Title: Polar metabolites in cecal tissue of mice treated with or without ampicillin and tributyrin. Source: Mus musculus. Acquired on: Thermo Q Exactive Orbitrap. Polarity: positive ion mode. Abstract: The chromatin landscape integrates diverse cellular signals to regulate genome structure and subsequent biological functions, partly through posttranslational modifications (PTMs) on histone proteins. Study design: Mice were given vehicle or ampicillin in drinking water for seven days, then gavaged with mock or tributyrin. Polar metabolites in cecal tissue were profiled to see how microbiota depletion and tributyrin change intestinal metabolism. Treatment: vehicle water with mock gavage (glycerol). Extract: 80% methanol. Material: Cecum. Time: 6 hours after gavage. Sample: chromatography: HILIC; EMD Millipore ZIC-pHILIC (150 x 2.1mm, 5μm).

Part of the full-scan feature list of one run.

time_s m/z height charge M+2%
173 603.341 3.6e5 - -
173 440.314 3.5e5 - -
173 538.422 3.1e5 - -
173 531.309 3.1e5 - -
173 680.449 3.0e5 - -
173 620.364 2.9e5 - -
173 566.453 2.8e5 - -
173 631.372 2.6e5 - -
173 631.431 2.6e5 - -
173 624.386 2.1e5 - -
173 817.579 2.0e5 - -
173 450.269 2.0e5 - -
173 506.386 2.0e5 - -
173 452.313 1.7e5 - -
173 473.326 1.3e5 - -
174 125.071 3.2e5 - -
174 192.069 2.5e5 - -
174 196.076 2.0e5 - -
174 298.347 1.8e5 - -
174 241.204 1.3e5 - -
174 178.107 1.1e5 - -
174 159.113 9.5e4 - -
174 198.112 7.4e4 - -
174 166.086 6.6e4 - -
174 144.065 5.9e4 - -
174 139.087 5.6e4 - -
174 242.139 4.2e4 - -
174 150.058 4.0e4 - -
175 815.690 4.2e5 - -
175 778.572 3.0e5 - -
175 563.405 2.0e5 - -
175 733.611 1.9e5 - -
175 755.576 1.9e5 1 -
175 771.570 1.9e5 - -
175 793.593 1.4e5 - -
175 562.329 1.4e5 - -
175 548.299 1.1e5 - -
175 820.620 1.0e5 - -
176 170.117 2.4e5 - -
176 188.128 1.7e5 - -
176 332.331 1.6e5 - -
176 298.097 1.4e5 - -
176 142.086 9.4e4 - -
176 257.149 5.8e4 - -
176 225.123 4.3e4 - -
176 287.124 3.3e4 - -
176 730.572 3.6e5 1 -
176 796.583 2.4e5 - -
176 675.676 1.3e5 - -
176 638.336 1.3e5 - -
176 609.468 1.2e5 - -
176 840.643 1.2e5 - -
176 548.818 1.1e5 - -
176 829.682 9.6e4 - -
176 707.594 7.7e4 - -
176 678.475 6.5e4 - -
176 832.697 5.4e4 - -
178 101.071 1.9e5 - -
178 354.336 4.5e4 - -
178 637.305 2.3e5 - -
178 685.577 1.6e5 - -
178 775.545 1.1e5 - -
178 636.556 7.3e4 - -
178 798.597 7.0e4 - -
178 822.635 6.1e4 - -
178 822.598 5.9e4 - -
178 843.665 5.0e4 - -
178 441.337 3.4e4 - -
180 130.159 3.3e5 - -
180 282.279 1.3e5 - -
180 154.086 6.4e4 - -
180 126.066 6.2e4 - -
180 433.241 5.0e4 - -
180 229.199 4.7e4 - -
180 715.608 3.6e5 - -
180 742.634 2.9e5 1 -
180 713.608 2.2e5 - -
180 804.551 9.0e4 - -
180 844.678 8.7e4 - -
180 783.603 7.7e4 - -
180 817.648 4.2e4 - -
180 460.269 3.6e4 - -
182 284.331 3.6e5 1 -
182 59.061 2.5e5 - -
182 106.086 2.0e5 - -
182 194.118 1.9e5 - -
182 88.112 1.9e5 - -
182 310.310 1.7e5 1 -
182 160.097 1.7e5 - -
182 150.112 1.6e5 - -
182 112.087 1.2e5 - -
182 95.060 9.8e4 - -
182 331.284 9.0e4 - -
182 100.039 7.1e4 - -
182 143.154 6.5e4 - -
182 348.311 6.4e4 - -
182 359.315 5.3e4 - -
182 278.223 5.3e4 - -
182 376.342 4.0e4 - -
182 355.368 3.7e4 - -
182 117.066 3.6e4 - -
182 478.321 1.3e5 1 -
182 852.682 3.6e4 - -
182 871.697 3.6e4 - -
183 304.300 1.0e5 1 -
183 234.077 7.6e4 - -
183 402.358 5.5e4 - -
183 88.050 5.1e4 - -
183 280.263 5.0e4 - -
183 130.123 3.4e4 - -
184 634.539 5.0e4 - -
184 805.555 4.6e4 - -
184 845.682 4.3e4 - -
184 866.661 4.0e4 - -
184 521.512 3.5e4 - -
184 697.578 3.4e4 - -
185 157.170 6.7e4 - -
185 250.051 5.5e4 - -
185 127.039 3.3e4 - -
186 792.589 1.2e5 - -
186 741.637 8.0e4 - -
186 679.568 5.4e4 - -
186 770.506 3.6e4 - -
187 796.525 9.5e4 - -
187 676.679 6.8e4 - -
187 736.530 5.6e4 - -
187 452.284 5.2e4 - -
187 772.526 5.1e4 - -
187 744.642 4.2e4 - -
189 824.554 7.5e4 1 -
191 129.138 8.1e4 - -
191 119.085 4.0e4 - -
191 798.539 1.3e5 1 -
191 870.693 5.7e4 - -
191 770.682 5.2e4 - -
191 546.400 4.9e4 - -
193 61.040 3.5e5 - -
193 139.098 9.7e4 - -
193 115.123 5.3e4 - -
193 124.039 3.6e4 - -
193 610.540 6.1e4 - -
195 114.055 5.0e4 - -
195 797.528 3.9e4 - -
195 707.504 3.6e4 1 -
195 820.524 3.6e4 - -
195 656.337 3.6e4 - -
196 162.055 2.6e5 - -
196 124.052 8.3e4 - -
196 101.107 3.7e4 - -
196 119.085 3.5e4 - -
200 735.533 5.7e4 - -
200 864.645 3.3e4 1 -
206 738.506 7.0e4 - -
206 449.323 4.4e4 - -
206 662.571 3.6e4 - -
208 746.510 3.4e4 - -
208 714.541 3.3e4 1 -
210 190.957 3.3e4 - -
210 664.457 4.6e4 - -
211 258.116 7.0e4 - -
213 188.958 3.6e4 - -
213 246.152 3.5e4 - -
214 680.479 4.0e4 - -
215 534.417 3.9e4 - -
225 536.165 3.6e4 - -
226 132.077 8.1e4 - -
228 414.215 5.0e4 - -
232 773.493 6.4e4 - -
232 789.467 3.8e4 - -
234 171.138 3.7e4 - -
234 453.167 3.7e4 - -
238 153.066 1.9e5 1 -
238 260.132 5.9e4 - -
238 663.453 8.4e4 - -
240 264.138 4.8e4 - -
241 149.023 5.0e4 - -
241 189.148 4.1e4 - -
243 199.169 4.1e4 - -
243 165.112 3.5e4 - -
243 149.117 3.4e4 - -
244 689.558 1.3e5 - -
244 611.540 6.1e4 - -
244 676.547 4.6e4 - -
244 583.324 3.8e4 - -
244 783.636 3.4e4 - -
245 144.927 5.6e4 - -
245 128.953 4.2e4 - -
245 701.558 2.3e5 - -
245 651.534 1.5e5 - -
245 613.519 8.2e4 - -
245 717.589 3.6e4 - -
247 276.138 2.3e5 1 -
247 340.085 3.8e4 - -
247 585.524 3.4e4 - -
249 272.131 3.2e5 1 -
249 89.071 1.5e5 - -
249 72.999 8.8e4 - -
249 653.549 9.3e4 1 -
249 453.368 5.4e4 - -
251 94.929 9.2e4 - -
